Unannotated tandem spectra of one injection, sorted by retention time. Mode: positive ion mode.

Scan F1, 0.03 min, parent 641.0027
246.011 32
314.023 35
408.783 26
441.849 23
477.996 33
496.982 24
538.013 28
541.815 26
582.018 27
602.023 100

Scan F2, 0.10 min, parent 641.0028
141.022 27
455.989 30
486.371 32
538.023 31
539.985 30
552.324 29
562.015 46
582.017 33
602.014 100
617.961 33

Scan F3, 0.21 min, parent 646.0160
234.965 8
246.863 9
336.873 9
355.857 8
452.959 11
458.523 8
477.346 9
518.009 9
622.015 12
644.009 100

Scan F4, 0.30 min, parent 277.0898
84.079 16
97.027 19
98.974 17
130.090 17
133.066 16
135.001 15
143.078 18
216.085 20
216.122 32
277.089 100

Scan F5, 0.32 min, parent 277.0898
81.071 14
84.082 15
85.030 13
87.036 14
110.063 14
149.022 14
204.976 14
216.117 15
262.133 17
277.090 100

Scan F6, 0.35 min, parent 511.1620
127.043 7
219.055 7
229.032 5
255.108 6
264.029 6
302.075 6
349.106 6
377.122 5
509.144 12
511.162 100

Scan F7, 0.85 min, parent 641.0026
157.005 27
192.056 30
300.988 24
456.991 23
473.972 25
475.992 25
484.842 26
602.020 100
603.020 47
622.034 26

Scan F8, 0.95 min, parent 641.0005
111.044 35
286.941 31
332.947 33
495.808 32
514.481 31
518.009 44
540.011 34
542.009 41
582.011 41
602.026 100

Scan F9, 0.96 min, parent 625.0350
393.970 4
415.972 3
455.985 3
475.994 4
477.987 7
540.005 12
541.007 4
558.015 4
622.028 100
623.030 34

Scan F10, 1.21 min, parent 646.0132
125.143 10
236.240 9
239.121 11
264.937 9
348.031 12
383.022 9
500.783 10
532.008 12
565.981 9
644.015 100

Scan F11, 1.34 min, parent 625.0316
393.970 5
413.976 3
455.987 3
475.993 4
477.988 6
540.005 18
541.008 5
558.013 6
622.028 100
623.030 36

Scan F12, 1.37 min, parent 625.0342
393.969 4
413.978 3
415.971 3
475.992 4
477.988 7
540.004 16
541.008 4
558.013 6
622.029 100
623.031 36

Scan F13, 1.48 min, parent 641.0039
141.000 21
199.042 19
323.972 20
413.989 22
521.762 19
537.082 20
582.010 25
602.023 100
603.019 29
637.969 29

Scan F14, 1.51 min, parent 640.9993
296.976 27
316.939 24
323.239 24
371.990 29
442.885 24
547.234 25
582.012 38
602.021 100
603.024 38
637.973 27

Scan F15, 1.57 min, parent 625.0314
331.953 3
393.971 6
455.986 5
475.991 4
477.990 7
540.006 18
541.006 5
558.017 6
622.028 100
623.030 40

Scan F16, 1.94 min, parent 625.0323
393.969 4
413.976 4
455.987 4
475.993 4
477.988 6
540.004 15
541.007 5
558.016 6
622.028 100
623.030 37

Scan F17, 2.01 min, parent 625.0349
393.970 4
415.972 3
455.986 3
475.992 4
477.988 6
540.005 14
541.007 3
558.016 6
622.029 100
623.031 37

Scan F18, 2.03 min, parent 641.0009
184.943 32
391.114 34
393.856 38
518.009 61
540.006 33
582.013 34
602.021 100
603.025 52
618.018 31
622.911 31

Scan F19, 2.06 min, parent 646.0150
230.111 8
356.948 8
359.206 10
455.340 9
470.952 8
486.051 9
514.869 10
536.815 13
564.738 8
644.010 100

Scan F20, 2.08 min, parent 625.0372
393.969 4
413.976 3
455.986 3
475.991 4
477.988 6
540.005 14
541.008 4
558.016 5
622.028 100
623.031 34

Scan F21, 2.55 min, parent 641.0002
328.003 10
441.702 9
460.304 10
499.031 10
516.458 9
517.999 10
529.282 9
602.017 100
603.025 19
604.022 13

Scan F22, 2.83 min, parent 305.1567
158.093 12
159.122 10
169.100 9
173.057 10
184.070 11
202.844 9
210.893 14
263.906 9
303.153 9
305.157 100

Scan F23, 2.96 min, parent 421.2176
86.059 10
87.043 10
134.975 13
186.094 12
230.147 12
259.055 10
295.191 13
355.197 12
403.214 25
421.218 100

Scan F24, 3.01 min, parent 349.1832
86.060 10
130.069 16
157.020 11
158.090 9
171.157 9
196.119 9
236.904 9
274.896 9
309.967 9
349.182 100

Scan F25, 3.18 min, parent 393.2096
116.069 10
216.089 49
225.063 10
240.090 23
241.090 10
264.921 11
300.110 26
331.954 12
347.181 10
393.208 100

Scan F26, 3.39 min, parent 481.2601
110.072 9
136.075 10
197.131 10
272.981 9
351.186 9
392.094 9
399.478 10
424.876 9
430.682 10
481.261 100

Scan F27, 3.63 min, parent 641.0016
101.062 15
168.000 14
188.082 12
269.941 14
280.172 12
316.169 12
562.022 14
602.014 100
603.024 31
622.016 26

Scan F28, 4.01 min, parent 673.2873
280.162 11
329.123 10
343.166 40
344.173 100
345.181 34
450.082 10
469.259 42
548.202 28
622.025 19
673.287 69

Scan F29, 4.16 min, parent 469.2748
83.014 12
122.021 12
199.115 16
212.088 12
239.146 12
247.901 13
311.948 12
344.169 23
345.168 12
469.274 100

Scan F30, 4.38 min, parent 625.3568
393.970 4
455.988 3
468.248 4
475.991 3
477.990 6
540.004 12
541.009 5
558.014 4
622.028 100
623.031 32

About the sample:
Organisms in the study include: Homo sapiens, Rattus norvegicus
Acquired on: maXis
Preparation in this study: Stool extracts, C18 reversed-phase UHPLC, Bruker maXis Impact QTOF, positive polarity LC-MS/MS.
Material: stool
Method: C18 RP-UHPLC, positive mode, Bruker maXis Impact
Dataset: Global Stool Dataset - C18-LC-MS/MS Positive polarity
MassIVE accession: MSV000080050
